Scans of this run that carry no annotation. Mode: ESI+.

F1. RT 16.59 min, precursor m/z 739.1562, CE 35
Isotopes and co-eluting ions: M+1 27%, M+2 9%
#m/z|Relative
640.9966|999
438.8238|351
635.1760|310
573.7646|257
605.3077|226
517.0285|225
573.0985|117
702.9156|92
374.8818|71
427.1826|59

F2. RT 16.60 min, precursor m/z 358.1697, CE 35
#m/z|Relative
295.0202|999
340.3701|737
340.9839|390
294.3611|374
258.9030|261
208.8707|178
258.1831|149
339.3472|81
114.8459|79
179.0585|39
283.7109|33
312.3017|32
196.2107|30
145.0372|24

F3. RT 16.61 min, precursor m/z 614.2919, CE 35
#m/z|Relative
479.7813|999
438.1816|380
596.1293|323
361.0959|206
391.1196|205
509.2990|188
465.0462|174
435.1473|172
567.9809|171
552.1424|159
405.9801|144
282.1680|138
516.9893|128
331.9449|116

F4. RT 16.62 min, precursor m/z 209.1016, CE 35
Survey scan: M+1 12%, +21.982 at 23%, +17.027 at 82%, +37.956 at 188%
#m/z|Relative
162.9141|999
191.0820|216
168.0388|129
144.9958|84
180.8797|58
177.1445|58
193.0143|50
149.0332|29
110.9364|25
139.0335|22

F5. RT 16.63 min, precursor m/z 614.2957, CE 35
#m/z|Relative
406.2715|999
480.1300|992
485.3779|795
467.1430|793
510.0301|473
568.0532|469
387.1678|438
326.3436|438
330.0883|415
436.0304|374
438.1209|336
524.2405|319
231.9806|315
596.3440|315

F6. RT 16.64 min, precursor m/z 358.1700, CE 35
#m/z|Relative
295.0508|999
340.6879|813
258.7224|414
294.3403|263
208.7830|179
339.9118|106
150.0834|65
114.9340|65
226.0231|33
291.7538|26
290.3267|21

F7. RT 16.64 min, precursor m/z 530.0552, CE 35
#m/z|Relative
396.1113|999
395.1416|770
322.0269|302
277.7841|133
352.2053|131
412.9771|118
511.3862|106
393.2917|91
367.9474|87
321.0913|80
303.1585|55
247.9775|47
381.8061|45
324.1221|43

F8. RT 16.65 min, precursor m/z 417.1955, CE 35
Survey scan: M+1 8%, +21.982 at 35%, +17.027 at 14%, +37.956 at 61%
#m/z|Relative
326.9237|999
407.4514|829
399.1060|788
255.1200|592
380.6846|516
385.0007|415
335.7169|404
231.0714|360
173.1315|341
371.0285|302
268.8723|302
375.9499|263
411.0190|263
400.4731|252

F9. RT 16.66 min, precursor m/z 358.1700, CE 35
#m/z|Relative
294.9216|999
340.2290|543
340.9504|322
208.8026|146
294.3080|103
115.0026|66
229.2516|35
226.1606|35
162.9259|33
312.2362|32
240.8542|31
132.8400|29
150.0813|26
314.0791|23

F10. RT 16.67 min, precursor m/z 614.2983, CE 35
#m/z|Relative
596.3947|999
552.1885|899
436.0599|709
548.1791|507
583.8060|394
407.7076|378
482.5578|365
575.8945|353
479.6557|288
605.5388|264
567.9750|250
438.1586|193
362.0558|179
377.8395|166

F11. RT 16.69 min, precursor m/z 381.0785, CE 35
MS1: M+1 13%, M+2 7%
#m/z|Relative
362.9601|999
201.0482|227
219.0359|207
319.1494|177
345.0828|157
291.0824|138
337.1041|99
274.7081|72
336.0280|57
233.1320|47
334.7371|37
264.8877|33
247.1061|26
300.9887|25

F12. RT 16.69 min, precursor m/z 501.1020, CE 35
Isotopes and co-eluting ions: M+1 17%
#m/z|Relative
367.1237|999
293.0288|436
321.2103|101
483.0812|85
365.3005|83
308.3433|49
338.2431|42
381.1491|36
309.1243|35
411.3016|33
324.8969|30
279.1174|29
369.1526|27
382.3982|26

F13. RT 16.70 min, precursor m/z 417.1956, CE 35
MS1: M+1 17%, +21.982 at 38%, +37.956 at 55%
#m/z|Relative
398.8879|999
231.0618|243
373.1249|188
381.4391|185
312.8003|168
275.0499|166
313.7482|166
283.0844|138
127.1124|123
399.7076|100
318.8114|100
371.1579|98
285.2756|98
350.1813|97

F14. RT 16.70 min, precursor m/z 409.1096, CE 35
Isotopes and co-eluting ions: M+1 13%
#m/z|Relative
391.1187|999
363.1346|225
275.0105|157
246.9967|149
204.0641|124
373.1213|115
293.1259|115
261.0555|110
321.1101|107
317.8066|54
319.0887|46
245.1521|46
349.0845|46
130.0415|32

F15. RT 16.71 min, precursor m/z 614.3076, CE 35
#m/z|Relative
479.8413|999
443.3018|886
389.7394|405
350.1581|362
482.1174|319
584.9731|291
596.2142|227
409.9437|158
436.2031|157
568.2805|143
551.9599|143
466.8432|139
438.0381|139
422.1907|137

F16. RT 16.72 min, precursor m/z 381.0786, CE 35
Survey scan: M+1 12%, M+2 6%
#m/z|Relative
363.1111|999
200.9687|363
218.9343|349
319.1202|320
345.0289|273
337.0907|165
291.1216|126
274.9555|86
247.1729|48
365.3056|48
361.9919|37
286.1343|36
130.0964|34
334.0755|33

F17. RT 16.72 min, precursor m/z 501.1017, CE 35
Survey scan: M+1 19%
#m/z|Relative
367.0977|999
293.0074|387
366.3083|86
397.0313|68
321.1414|59
365.2709|54
433.9280|46
457.1976|37
325.0798|26
454.8040|23
420.2215|22
177.1619|21
200.1292|20

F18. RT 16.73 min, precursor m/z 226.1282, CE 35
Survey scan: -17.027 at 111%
#m/z|Relative
162.9592|999
180.0513|517
190.9487|141
144.8426|97
197.9508|82
166.0247|79
184.1987|62
182.1536|57
152.0484|50
119.9322|40
196.1060|38
140.0452|35
210.1703|33
164.1723|31

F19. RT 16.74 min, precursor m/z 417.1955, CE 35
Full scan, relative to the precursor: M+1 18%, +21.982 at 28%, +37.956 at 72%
#m/z|Relative
398.9477|999
318.1136|273
371.3117|263
301.2198|215
335.9738|170
397.0842|144
375.9375|141
312.0935|132
298.1360|129
140.0834|112
212.7623|105
308.0172|105
394.9593|92
282.9776|83

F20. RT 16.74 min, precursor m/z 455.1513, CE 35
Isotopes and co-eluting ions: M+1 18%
#m/z|Relative
437.1157|999
349.1317|114
419.0521|107
393.1414|61
321.0436|51
408.8806|39
351.0771|34
319.0547|26
391.1448|24

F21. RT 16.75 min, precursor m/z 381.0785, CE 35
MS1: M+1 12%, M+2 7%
#m/z|Relative
363.1031|999
219.0794|273
200.9657|262
319.0476|250
344.9927|183
337.1057|120
290.9407|58
275.1151|51
246.9896|49
335.1360|23
130.1201|22
220.1989|22
378.0705|21

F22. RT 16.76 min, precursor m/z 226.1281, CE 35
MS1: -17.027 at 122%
#m/z|Relative
208.8796|999
208.2150|309
162.8805|142
180.1021|44

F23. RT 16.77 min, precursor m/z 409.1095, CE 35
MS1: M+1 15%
#m/z|Relative
391.0621|999
363.0903|210
275.1346|190
305.1582|187
247.0669|139
318.6617|123
346.9210|119
261.0357|88
204.0522|80
349.0149|76
377.1707|75
281.1380|68
373.2662|64
130.0922|57

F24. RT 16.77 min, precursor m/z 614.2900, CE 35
#m/z|Relative
479.8980|999
392.0879|539
406.0012|305
435.9729|260
362.7028|217
551.4162|216
510.3193|207
333.2340|148
553.4215|144
424.1693|140
422.1514|137
437.0540|128
271.9259|90
377.2043|86

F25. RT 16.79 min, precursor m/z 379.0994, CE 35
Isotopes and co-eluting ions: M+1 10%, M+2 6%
#m/z|Relative
361.1951|999
181.0100|799
360.4335|271
334.2276|226
242.9767|191
333.0950|178
316.8932|143
313.8933|139
289.2188|129
318.8045|120
188.9670|114
181.9465|93
306.7600|89
273.1803|87

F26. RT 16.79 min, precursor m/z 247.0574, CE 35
#m/z|Relative
229.0402|999
201.1212|427
232.0981|180
205.0386|114
187.1868|105
172.9865|78
86.0427|78
191.1367|54
215.9767|52
217.0869|52
157.1217|49
202.8007|42
185.0432|40
219.1461|35

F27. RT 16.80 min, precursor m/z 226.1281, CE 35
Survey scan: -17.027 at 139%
#m/z|Relative
208.9519|999
208.1696|242
163.0361|114
180.0632|44

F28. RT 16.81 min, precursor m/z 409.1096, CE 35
#m/z|Relative
391.1084|999
275.0430|180
363.0128|165
247.0004|157
344.9647|151
203.9842|117
319.0802|101
261.1140|90
348.9567|61
302.9879|52
347.1787|52
215.2301|51
186.1786|39
285.1448|33

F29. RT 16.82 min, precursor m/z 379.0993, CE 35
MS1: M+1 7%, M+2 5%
#m/z|Relative
361.0514|999
181.0326|255
277.1663|201
288.7909|182
333.2835|110
316.9159|105
331.0066|101
313.2499|99
247.1287|84
334.1127|83
349.0999|81
236.7691|80
360.0424|75
332.3093|74

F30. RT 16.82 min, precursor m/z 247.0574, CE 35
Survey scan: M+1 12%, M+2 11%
#m/z|Relative
229.0403|999
201.0456|249
232.0139|128
218.9938|108
205.0921|99
187.0473|82
85.9794|81
156.1697|68
203.0852|57
199.0176|33
185.0305|30
183.9617|29
193.0806|28
166.9832|25

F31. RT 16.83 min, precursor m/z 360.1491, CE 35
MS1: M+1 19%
#m/z|Relative
342.7971|999
324.8857|968
324.2436|350
288.9981|191
306.7629|125
341.9173|87
127.0685|62
144.9241|61
180.0758|59
198.1443|55
341.1348|48
296.9152|41
294.3641|35
163.0345|35

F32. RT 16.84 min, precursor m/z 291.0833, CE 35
#m/z|Relative
272.9987|999
228.9728|285
245.0602|160
255.0258|119
246.9940|53
175.1428|45
262.9311|45
231.0029|36
244.1038|30
203.2483|25
193.0008|24
170.9841|24
146.1430|22
200.1714|21

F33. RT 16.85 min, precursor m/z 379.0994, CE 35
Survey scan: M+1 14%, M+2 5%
#m/z|Relative
361.1271|999
181.0868|700
360.4408|527
316.9680|524
288.9204|289
333.1930|262
231.1867|136
343.0233|132
216.2603|127
284.1948|119
276.9343|116
245.1432|113
246.8353|108
273.0313|106

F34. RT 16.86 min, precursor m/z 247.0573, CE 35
#m/z|Relative
229.1499|999
200.9466|408
232.0894|246
228.2536|123
86.0836|107
176.9814|104
187.0717|80
204.8345|63
172.1468|53
156.0507|49
141.1154|44
157.1073|40
210.0955|38
124.9746|35

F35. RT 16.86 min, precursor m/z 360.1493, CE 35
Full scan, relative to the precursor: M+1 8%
#m/z|Relative
324.8204|999
342.7899|824
289.1639|99
306.8436|83
162.8215|65
323.7123|60
198.0574|57
127.0158|55
144.9297|50
258.7593|40
179.9878|35
276.9443|35
276.1298|32
293.0458|25

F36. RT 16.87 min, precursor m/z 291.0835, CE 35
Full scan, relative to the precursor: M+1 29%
#m/z|Relative
273.0024|999
229.0214|260
244.9862|167
254.8351|124
146.0472|70
200.9742|63
281.7333|59
231.1457|46
215.1098|45
246.9209|41
193.1377|39
175.0885|31
221.2525|24
202.9705|24

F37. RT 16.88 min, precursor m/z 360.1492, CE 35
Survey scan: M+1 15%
#m/z|Relative
324.7997|999
342.8387|633
342.1467|191
288.9792|130
323.8849|75
198.1577|73
162.8269|49
341.0025|48
307.2147|45
276.8518|40
288.3215|40
180.0987|39
127.0379|31
316.0411|27

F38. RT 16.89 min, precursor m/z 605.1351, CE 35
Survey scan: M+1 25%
#m/z|Relative
397.0371|999
471.2003|77

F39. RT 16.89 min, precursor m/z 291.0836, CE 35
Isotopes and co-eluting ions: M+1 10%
#m/z|Relative
272.9688|999
229.0281|221
254.9780|74
245.0463|54
146.0415|52
247.0032|47
263.0165|39
231.0798|37
201.0287|34
244.1696|21
202.9577|20

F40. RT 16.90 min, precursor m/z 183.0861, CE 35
#m/z|Relative
164.9799|999
146.9474|594
141.9934|214
129.0528|117
140.9526|59
69.0100|47
160.0623|47
154.9974|39
110.9829|33
98.9843|28
122.9484|23
139.0568|23

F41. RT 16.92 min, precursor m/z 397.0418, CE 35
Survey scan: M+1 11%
#m/z|Relative
306.9596|999
379.1194|781
335.0665|751
262.9605|671
260.9403|564
351.0462|537
248.9391|534
280.8548|450
309.0801|104
289.0188|100
272.9159|87
360.9969|76
378.4455|75
350.4105|43

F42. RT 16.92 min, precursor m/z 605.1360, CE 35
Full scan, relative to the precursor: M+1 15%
#m/z|Relative
397.1470|999
471.3025|65
335.2545|24

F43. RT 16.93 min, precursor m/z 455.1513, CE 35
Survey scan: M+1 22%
#m/z|Relative
437.0441|999
349.0804|103
419.1200|96
392.9746|76
321.0604|50
409.0438|31
351.1224|30
319.1071|26
395.0840|26
263.0733|25
306.9733|24

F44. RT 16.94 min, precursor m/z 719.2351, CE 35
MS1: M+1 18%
#m/z|Relative
585.0903|999
465.1662|379
615.0987|309
655.0351|305
611.0837|224
377.1019|223
275.3150|170
569.2161|153
477.0537|151
423.2975|141
434.8543|104
683.8842|101
673.0063|96
621.0012|92

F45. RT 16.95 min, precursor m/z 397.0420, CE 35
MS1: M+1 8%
#m/z|Relative
306.8966|999
379.0474|706
334.9995|622
262.9963|522
351.0188|517
280.8785|441
261.0580|440
248.9375|427
273.0089|99
289.0843|82
360.8185|77
309.1320|70
333.0655|62
290.8878|41

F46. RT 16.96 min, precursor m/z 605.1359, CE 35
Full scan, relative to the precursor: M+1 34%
#m/z|Relative
397.1274|999
471.0844|89
379.0078|26

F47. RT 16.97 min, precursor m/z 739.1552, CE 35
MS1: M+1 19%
#m/z|Relative
567.7758|999
439.2422|857
569.0672|489
676.9276|483
399.0107|470
722.2824|431
605.2037|270
610.3082|211
396.8850|205
468.9275|151
547.1057|140
577.1439|103

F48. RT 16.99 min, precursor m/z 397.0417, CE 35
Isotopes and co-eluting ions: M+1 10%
#m/z|Relative
306.8687|999
379.0704|783
335.0584|615
351.0458|588
263.0323|577
248.9306|516
260.9263|480
280.8546|440
272.9529|113
308.9599|113
289.0089|101
361.0439|67
333.0280|45
291.0865|35

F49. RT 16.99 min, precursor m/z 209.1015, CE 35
#m/z|Relative
162.8289|999
191.0074|334
168.0416|147
144.8896|77
180.8777|61
177.1107|54
192.9171|40
134.8872|37
152.9383|32
149.0002|32
167.0763|30
139.1391|28
147.1377|25
165.1105|24

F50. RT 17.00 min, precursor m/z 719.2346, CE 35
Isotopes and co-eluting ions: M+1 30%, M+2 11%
#m/z|Relative
585.2106|999
642.9227|761
701.1625|251
691.6183|217
379.1635|208
683.3312|164
587.2037|162
435.0357|142
510.7473|130
538.9260|94
615.1254|74

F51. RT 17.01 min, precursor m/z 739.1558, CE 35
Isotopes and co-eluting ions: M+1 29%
#m/z|Relative
577.2285|999
641.1030|553
530.8807|472
611.0303|341
309.2949|242
648.8744|238
516.8018|209
575.9192|165
721.1226|150
628.7958|104
398.8677|89
557.1014|82

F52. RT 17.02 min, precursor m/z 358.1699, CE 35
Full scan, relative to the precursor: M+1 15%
#m/z|Relative
295.0494|999
340.7932|525
294.3595|233
208.9601|136
339.8341|102
114.9537|65
226.0047|38
276.9492|35
162.9963|34
338.8081|30
240.8341|30
150.0098|29
208.2146|26
293.1305|23

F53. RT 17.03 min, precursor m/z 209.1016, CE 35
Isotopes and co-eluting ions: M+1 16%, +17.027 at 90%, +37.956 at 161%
#m/z|Relative
162.9138|999
191.0446|357
168.0083|174
144.9727|103
181.0835|95
193.0005|63
177.0535|59
167.0931|58
153.0444|39
164.9509|34
200.1227|32
194.1068|24
127.0507|21

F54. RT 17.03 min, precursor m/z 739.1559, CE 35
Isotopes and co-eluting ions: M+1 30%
#m/z|Relative
553.7599|999
707.0622|789
641.1014|679
531.3682|568
605.3655|459
663.3721|440
318.7675|217

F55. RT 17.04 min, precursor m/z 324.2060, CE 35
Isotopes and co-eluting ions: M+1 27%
#m/z|Relative
268.1624|999
212.1273|30
220.0545|27

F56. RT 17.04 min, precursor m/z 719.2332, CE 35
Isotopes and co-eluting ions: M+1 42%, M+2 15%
#m/z|Relative
584.8828|999
615.1144|562
443.3217|399
379.4068|367
538.9783|361
621.0392|360
686.6445|337
477.4541|198
377.0935|148
599.2896|136
702.3033|136
563.3336|131
585.5171|101

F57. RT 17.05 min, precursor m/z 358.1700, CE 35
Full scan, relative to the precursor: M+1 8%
#m/z|Relative
294.8103|999
340.7311|420
258.8538|247
208.7667|124
339.8620|54
257.8770|51
114.9761|33
339.2375|27
150.0648|23
241.0084|22
178.9532|22

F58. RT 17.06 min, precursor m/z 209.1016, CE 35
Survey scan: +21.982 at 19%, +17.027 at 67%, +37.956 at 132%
#m/z|Relative
163.0324|999
191.0810|406
167.9801|168
145.0084|132
181.0852|116
167.0471|76
176.9456|76
193.0065|69
148.9292|55
200.2558|41

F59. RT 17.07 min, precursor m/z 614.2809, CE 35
#m/z|Relative
438.0825|999
396.1362|193
435.6623|174
392.9763|146
432.4603|138
439.4067|99
499.9348|96
568.4019|85
479.8665|85
362.0626|75
596.0485|67
454.0764|61
350.2611|58
440.0301|48

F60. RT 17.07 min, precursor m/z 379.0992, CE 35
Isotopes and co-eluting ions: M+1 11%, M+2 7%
#m/z|Relative
335.9313|999
361.1267|142
334.2175|71
361.8997|69
230.9458|69
251.1187|62
255.0943|48
291.9951|47
246.8996|46
351.2382|44
333.3534|42
243.1848|40
181.9493|36
344.2277|32

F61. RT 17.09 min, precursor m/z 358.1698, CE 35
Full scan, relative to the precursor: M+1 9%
#m/z|Relative
295.0815|999
340.7656|522
258.9442|305
208.8819|152
258.2597|126
339.9081|76
114.9471|57
178.8015|40
339.2440|38
226.0618|35
149.9581|22
132.9999|22

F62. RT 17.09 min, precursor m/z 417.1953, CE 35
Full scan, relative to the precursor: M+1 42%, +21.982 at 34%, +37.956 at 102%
#m/z|Relative
371.1065|999
329.1409|903
398.7646|859
344.9927|813
346.2487|635
282.9149|563
337.1541|531
324.8815|530
353.1067|519
395.1583|445
209.1734|440
211.2576|433
301.0330|422
313.2473|366

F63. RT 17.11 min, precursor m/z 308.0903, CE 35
#m/z|Relative
178.9702|999
161.9877|257
233.0291|151
290.2469|85
143.9582|27
272.1272|21
220.1620|20

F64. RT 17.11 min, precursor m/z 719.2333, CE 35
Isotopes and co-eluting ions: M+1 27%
#m/z|Relative
586.0219|999
461.0122|972
605.7142|870
616.9720|768
594.7309|567
320.6606|472
610.2421|413
623.1800|399
587.0061|256
585.2328|256
703.4138|127

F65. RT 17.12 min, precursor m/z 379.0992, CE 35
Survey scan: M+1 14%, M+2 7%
#m/z|Relative
363.1031|999
201.0530|359
319.0392|325
345.0523|285
336.9915|184
219.1010|175
290.9166|170
274.9875|64
247.0550|45
314.2045|33
265.2290|29
284.3092|27
333.8981|23
307.7471|22

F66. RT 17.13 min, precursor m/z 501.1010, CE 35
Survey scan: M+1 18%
#m/z|Relative
367.2427|999
292.9134|470
397.0668|188
483.1673|139
365.2308|104
309.0545|104
433.8371|91
325.1697|81
367.9133|64
307.0593|64
455.2960|44
404.3393|43
369.1508|40
306.1618|37

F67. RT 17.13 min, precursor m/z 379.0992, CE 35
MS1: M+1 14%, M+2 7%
#m/z|Relative
335.9750|999
362.1486|181
334.1947|104
290.9810|90
361.2015|86
278.2718|85
243.0979|82
251.3086|76
289.8316|74
281.7295|69
318.9540|68
333.3077|61
304.0034|60
318.0015|54

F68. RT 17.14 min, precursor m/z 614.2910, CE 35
#m/z|Relative
549.4946|999
437.9531|699
601.7171|473
377.9818|344
443.3506|329
479.9487|321
406.1506|308
541.3212|289
505.2777|274
563.4284|265
432.0589|235
419.9630|220
405.3724|183
356.1552|175

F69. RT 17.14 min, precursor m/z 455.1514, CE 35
#m/z|Relative
437.0436|999
349.1319|156
419.0900|112
393.1940|59
351.0723|46
321.0284|37
409.0027|36
394.9695|36
319.0403|35
306.9161|32

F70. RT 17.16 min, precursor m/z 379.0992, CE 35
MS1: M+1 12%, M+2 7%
#m/z|Relative
363.0874|999
219.1023|255
345.0077|220
318.9822|177
290.9910|155
336.9606|129
200.9940|126
130.0421|73
336.1538|71
247.0971|62
320.9150|60
275.0226|54
335.2243|54
316.2721|43

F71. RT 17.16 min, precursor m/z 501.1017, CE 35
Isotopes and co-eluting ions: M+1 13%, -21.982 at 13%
#m/z|Relative
366.9238|999
292.9487|494
483.1688|131
306.8291|109
397.1730|107
455.3672|79
488.7296|64
433.7328|57
398.9348|50
480.9354|39
309.2171|38
371.9764|30
321.1292|27
273.2729|25

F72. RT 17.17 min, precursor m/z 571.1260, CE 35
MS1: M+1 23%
#m/z|Relative
395.1140|999
379.1110|245
553.2286|239
408.9048|159
363.1159|147
395.8683|116
228.9674|95
397.2724|90
362.2518|86
438.9461|85
259.2539|82
499.3577|79
381.0424|76
289.1634|62

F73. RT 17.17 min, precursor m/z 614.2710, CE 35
#m/z|Relative
578.1413|999
438.2561|764
463.3602|762
479.7797|612
273.0955|378
552.0668|357
391.9461|306
439.3753|290
550.0931|290
498.3082|240
518.2532|222
443.2708|191
516.2042|183
356.8722|175

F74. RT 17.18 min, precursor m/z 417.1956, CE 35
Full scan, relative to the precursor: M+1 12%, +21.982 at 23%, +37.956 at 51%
#m/z|Relative
399.1978|999
329.0872|497
350.2834|353
301.1404|340
269.1427|297
276.3175|279
371.1882|269
359.1304|234
377.4088|233
408.2650|225
140.9587|219
199.1795|194
287.7832|192
236.9379|162

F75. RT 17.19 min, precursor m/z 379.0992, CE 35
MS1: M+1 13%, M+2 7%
#m/z|Relative
361.0820|999
288.8613|350
351.1694|325
181.0040|308
274.1029|308
342.7231|288
314.9824|247
317.0231|199
234.9832|190
305.1903|190
306.8420|155
321.3122|145
333.1207|144
277.1277|134

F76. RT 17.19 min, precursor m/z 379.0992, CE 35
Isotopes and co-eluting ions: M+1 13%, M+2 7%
#m/z|Relative
363.1078|999
319.0068|219
345.0211|174
219.0096|152
201.0435|145
277.0518|89
247.0167|65
316.7844|51
291.0719|50
337.0692|47
130.0890|39
275.0561|37
320.8754|36
232.7979|35

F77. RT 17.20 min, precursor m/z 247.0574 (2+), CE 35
#m/z|Relative
228.9712|999
201.0182|411
232.1730|157
156.1126|102
210.9585|65
186.9971|47
204.9780|46
205.8516|42
84.0820|41
172.1663|40
185.1021|39
86.1298|37
210.0867|37
199.0941|37

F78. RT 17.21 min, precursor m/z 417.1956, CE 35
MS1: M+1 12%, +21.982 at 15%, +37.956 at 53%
#m/z|Relative
399.4901|999
398.6765|747
163.0767|541
374.3076|520
254.7958|517
355.2271|499
301.1693|462
387.6870|457
291.1976|450
312.9041|403
368.8070|378
379.0252|330
373.6995|327
284.1001|274

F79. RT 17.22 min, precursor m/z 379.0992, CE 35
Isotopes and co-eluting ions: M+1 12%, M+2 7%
#m/z|Relative
361.2367|999
246.9980|517
333.2372|364
181.0645|250
277.0114|248
349.2989|233
289.3029|197
230.9280|192
281.3123|177
306.8915|174
234.9457|166
259.1787|163
317.2404|140
177.0584|137

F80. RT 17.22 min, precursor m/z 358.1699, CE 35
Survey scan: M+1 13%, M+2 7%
#m/z|Relative
324.9901|999
343.0168|536
324.3389|420
342.4024|213
289.0612|149
306.8182|138
341.7262|116
198.0671|110
296.1353|86
258.8686|65
126.9956|64
295.1551|59
162.9404|58
180.0233|47

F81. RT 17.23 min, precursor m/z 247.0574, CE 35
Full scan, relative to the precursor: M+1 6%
#m/z|Relative
229.0088|999
200.9688|382
232.0302|237
228.1164|77
156.0704|71
186.9742|68
171.7931|67
172.9342|57
204.8147|54
191.1765|51
203.1074|45
217.0872|43
210.9129|40
229.9771|37

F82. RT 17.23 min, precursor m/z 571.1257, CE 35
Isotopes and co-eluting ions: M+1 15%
#m/z|Relative
395.0347|999
553.2535|334
362.9368|183
379.1508|168
439.3105|154
475.4603|127
524.9716|103
437.0933|92
396.8774|83
318.2475|76
329.3967|66
360.9683|63
540.7979|58
214.9063|53

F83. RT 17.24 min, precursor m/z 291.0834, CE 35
#m/z|Relative
273.1163|999
245.0604|236
229.0709|212
272.3103|175
247.1953|156
231.0811|137
244.1127|115
255.0385|110
145.9937|107
174.9685|89
200.0463|69
201.0950|63
215.0791|58
248.2931|53

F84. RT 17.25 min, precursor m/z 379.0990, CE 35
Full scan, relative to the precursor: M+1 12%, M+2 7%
#m/z|Relative
361.0811|999
181.0940|467
335.2505|402
333.1455|375
360.0298|290
288.9720|247
247.1349|172
262.9293|136
259.9144|117
313.1267|117
342.0984|116
245.1027|114
334.1370|113
257.8348|108

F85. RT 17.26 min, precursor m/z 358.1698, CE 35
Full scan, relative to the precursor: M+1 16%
#m/z|Relative
324.9504|999
342.8808|935
324.1577|240
341.8102|201
289.0678|198
198.0446|104
295.7581|102
180.1447|88
296.9002|87
307.0563|81
144.8592|56
162.8683|55
294.2260|49
276.7525|49

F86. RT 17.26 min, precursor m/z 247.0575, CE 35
#m/z|Relative
229.0837|999
201.0839|345
232.0683|228
156.1592|101
211.1613|96
205.1992|83
175.1515|67
182.9881|64
219.0178|51
184.9774|45
143.0241|39
188.9864|38
172.9724|37
86.0650|36

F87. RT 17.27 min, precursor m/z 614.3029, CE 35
#m/z|Relative
437.9082|999
405.9886|523
377.9743|339
480.0673|255
398.1712|239
532.8498|219
595.7654|216
568.0993|214
436.4738|204
448.2907|201
350.0191|156
552.1992|150
478.7629|145
505.2318|122

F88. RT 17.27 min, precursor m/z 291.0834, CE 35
#m/z|Relative
273.0310|999
245.1568|216
229.0444|133
215.0903|108
244.2675|95
201.0664|89
175.0876|77
255.1049|76
247.0144|68
203.1356|49
189.0110|44
170.9697|43
147.0863|41
230.9821|39

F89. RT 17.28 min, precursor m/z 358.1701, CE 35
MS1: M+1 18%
#m/z|Relative
325.0038|999
342.8774|932
324.3447|390
306.7247|208
288.9912|144
341.7265|137
180.0490|89
197.9124|80
296.1154|78
294.1526|65
295.2191|65
126.9665|61
163.0163|57
276.8242|56

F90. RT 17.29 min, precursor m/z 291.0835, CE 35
#m/z|Relative
272.9367|999
244.9885|190
229.0221|157
230.9152|77
175.0034|76
261.0389|74
244.0841|73
215.0860|59
146.1082|56
254.9736|53
227.2006|52
263.0601|45
247.0873|43
273.9553|43

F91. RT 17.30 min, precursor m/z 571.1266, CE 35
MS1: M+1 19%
#m/z|Relative
395.1026|999
553.1202|446
363.1435|264
379.1569|214
436.9842|105
467.2662|88
365.1618|79
535.1870|51
282.9218|51
316.0182|50
517.8332|46
438.7676|40
480.8438|34
318.9992|31

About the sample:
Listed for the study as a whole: Petroselinum crispum, blank sample
Mass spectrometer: LTQ-FT (Thermo Fisher Scientific)
Run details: tissue: shoot; treatment: cultivation shelf grown; cultivar: Paramount; organism: Petroselinum crispum
Study: LC-MS analysis of parsley
